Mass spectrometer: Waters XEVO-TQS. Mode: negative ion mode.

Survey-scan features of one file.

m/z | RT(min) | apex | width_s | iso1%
58.755 | 1.19 | 2.3e7 | 14 | -
59.075 | 1.19 | 2.0e7 | 16 | -
169.484 | 1.19 | 7.7e6 | 12 | -
232.625 | 1.19 | 5.4e6 | 20 | -
154.499 | 1.19 | 5.2e6 | 22 | -
263.298 | 1.19 | 4.8e6 | 14 | -
58.691 | 1.22 | 2.1e7 | 14 | -
58.627 | 1.22 | 1.9e7 | 14 | -
58.563 | 1.22 | 1.7e7 | 14 | -
58.499 | 1.22 | 1.1e7 | 14 | -
155.011 | 1.22 | 8.1e6 | 18 | -
155.267 | 1.22 | 6.7e6 | 14 | -
155.075 | 1.22 | 6.5e6 | 24 | -
154.883 | 1.22 | 6.3e6 | 22 | -
155.203 | 1.22 | 5.8e6 | 16 | -
58.434 | 1.22 | 5.6e6 | 14 | -
168.588 | 1.26 | 2.3e7 | 18 | -
168.460 | 1.26 | 1.3e7 | 12 | -
232.945 | 1.26 | 5.8e6 | 18 | -
169.548 | 1.26 | 5.3e6 | 12 | -
168.395 | 1.26 | 5.1e6 | 12 | -
233.073 | 1.26 | 4.9e6 | 14 | -
233.009 | 1.33 | 6.4e6 | 33 | -
215.207 | 1.43 | 1.5e7 | 8 | -
214.823 | 1.43 | 1.4e7 | 10 | -
215.079 | 1.43 | 1.3e7 | 16 | -
124.015 | 1.43 | 1.2e7 | 10 | -
214.887 | 1.43 | 1.1e7 | 12 | -
215.271 | 1.43 | 1.1e7 | 12 | -
214.951 | 1.43 | 1.1e7 | 16 | -
123.887 | 1.43 | 1.1e7 | 14 | -
215.335 | 1.43 | 1.1e7 | 10 | -
214.631 | 1.43 | 1.1e7 | 10 | -
124.208 | 1.43 | 1.0e7 | 12 | -
214.695 | 1.43 | 9.9e6 | 16 | -
214.567 | 1.43 | 8.4e6 | 16 | -
140.858 | 1.46 | 3.3e7 | 10 | -
141.050 | 1.46 | 3.0e7 | 12 | -
141.178 | 1.46 | 3.0e7 | 12 | -
215.015 | 1.46 | 1.3e7 | 10 | -
123.823 | 1.46 | 1.2e7 | 8 | -
214.759 | 1.46 | 1.1e7 | 8 | -
124.079 | 1.46 | 1.1e7 | 12 | -
124.144 | 1.46 | 9.9e6 | 10 | -
123.951 | 1.46 | 9.6e6 | 10 | -
215.143 | 1.46 | 9.6e6 | 10 | -
123.759 | 1.46 | 8.4e6 | 10 | -
124.272 | 1.46 | 7.8e6 | 14 | -
215.399 | 1.46 | 7.5e6 | 12 | -
123.631 | 1.46 | 7.2e6 | 10 | -
123.695 | 1.46 | 7.1e6 | 10 | -
127.153 | 1.46 | 6.4e6 | 14 | -
217.000 | 1.46 | 6.2e6 | 12 | -
126.961 | 1.46 | 6.1e6 | 12 | -
215.463 | 1.46 | 6.0e6 | 10 | -
126.833 | 1.46 | 5.6e6 | 14 | -
123.503 | 1.46 | 5.5e6 | 10 | -
126.577 | 1.46 | 4.9e6 | 14 | -
217.064 | 1.46 | 4.8e6 | 14 | -
140.922 | 1.50 | 3.3e7 | 12 | -
140.986 | 1.50 | 3.2e7 | 14 | -
141.114 | 1.50 | 2.8e7 | 12 | -
141.243 | 1.50 | 2.8e7 | 10 | -
140.730 | 1.50 | 2.6e7 | 14 | -
140.794 | 1.50 | 2.5e7 | 12 | -
140.666 | 1.50 | 2.2e7 | 10 | -
140.602 | 1.50 | 1.9e7 | 10 | -
141.371 | 1.50 | 1.8e7 | 10 | -
141.435 | 1.50 | 1.5e7 | 10 | -
140.474 | 1.50 | 8.2e6 | 10 | -
127.218 | 1.50 | 7.3e6 | 12 | -
127.025 | 1.50 | 6.6e6 | 10 | -
157.189 | 1.50 | 6.2e6 | 12 | -
58.819 | 1.53 | 2.7e7 | 14 | -
59.203 | 1.53 | 2.5e7 | 14 | -
141.307 | 1.53 | 2.5e7 | 10 | -
59.267 | 1.53 | 2.1e7 | 14 | -
140.538 | 1.53 | 1.2e7 | 12 | -
267.012 | 1.53 | 7.9e6 | 10 | -
141.499 | 1.53 | 7.7e6 | 10 | -
267.332 | 1.53 | 7.7e6 | 10 | -
267.140 | 1.53 | 7.6e6 | 8 | -
126.769 | 1.53 | 6.4e6 | 10 | -
266.884 | 1.53 | 6.3e6 | 10 | -
266.755 | 1.53 | 5.9e6 | 8 | -
266.820 | 1.53 | 5.8e6 | 8 | -
127.346 | 1.53 | 5.8e6 | 10 | -
157.253 | 1.53 | 5.7e6 | 10 | -
126.705 | 1.53 | 5.6e6 | 14 | -
267.204 | 1.53 | 5.6e6 | 10 | -
157.060 | 1.53 | 5.5e6 | 10 | -
266.948 | 1.53 | 5.4e6 | 10 | -
126.897 | 1.53 | 5.4e6 | 12 | -
157.125 | 1.53 | 5.3e6 | 10 | -
267.524 | 1.53 | 5.1e6 | 8 | -
156.804 | 1.53 | 5.0e6 | 14 | -
267.268 | 1.53 | 4.8e6 | 8 | -
150.913 | 1.53 | 4.8e6 | 6 | -
219.369 | 1.53 | 4.8e6 | 61 | -
59.075 | 1.56 | 3.0e7 | 14 | -
